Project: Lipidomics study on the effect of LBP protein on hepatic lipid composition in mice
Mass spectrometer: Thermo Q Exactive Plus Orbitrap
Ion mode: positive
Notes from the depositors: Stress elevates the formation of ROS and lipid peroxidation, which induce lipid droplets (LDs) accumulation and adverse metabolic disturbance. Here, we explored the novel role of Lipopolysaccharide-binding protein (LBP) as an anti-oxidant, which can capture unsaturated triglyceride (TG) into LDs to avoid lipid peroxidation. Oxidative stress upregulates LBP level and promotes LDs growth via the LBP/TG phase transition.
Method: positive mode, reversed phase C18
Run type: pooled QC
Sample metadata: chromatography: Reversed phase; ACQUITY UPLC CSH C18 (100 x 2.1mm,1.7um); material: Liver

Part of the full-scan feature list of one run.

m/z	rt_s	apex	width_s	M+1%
895.646	817	4.6e5	9	70
720.616	818	4.9e5	12	-
850.678	820	4.6e5	5	-
802.636	821	5.7e5	12	58
629.552	823	4.2e6	5	44
607.570	823	2.1e6	7	46
624.597	823	1.3e6	7	45
589.558	823	7.1e5	7	38
692.623	824	3.4e6	8	49
697.578	824	3.1e6	7	49
870.699	824	3.1e6	8	58
337.275	824	6.4e5	10	-
580.606	824	6.4e5	5	38
720.654	824	5.4e5	7	-
893.600	824	5.2e5	7	-
1067.706	824	4.9e5	5	-
713.552	824	4.5e5	5	-
1039.676	824	4.5e5	8	69
1046.777	825	2.3e6	7	64
1023.701	825	1.8e6	7	63
1018.746	825	1.8e6	7	62
1051.733	825	1.5e6	7	66
812.702	825	1.1e6	7	-
834.683	825	9.3e5	5	-
1368.389	825	9.0e5	5	130
1074.808	825	4.8e5	7	54
666.607	826	9.5e6	7	45
686.588	826	3.8e6	7	52
694.639	826	1.3e6	8	43
706.685	826	9.5e5	7	-
707.681	826	8.8e5	7	49
648.581	826	7.2e5	7	-
631.573	826	5.5e5	5	24
369.338	826	4.8e5	7	-
770.538	826	4.6e5	5	-
728.572	826	4.2e5	7	47
749.753	828	9.8e6	7	47
735.737	828	8.2e6	7	51
758.574	828	6.5e6	5	43
782.573	828	5.4e6	5	48
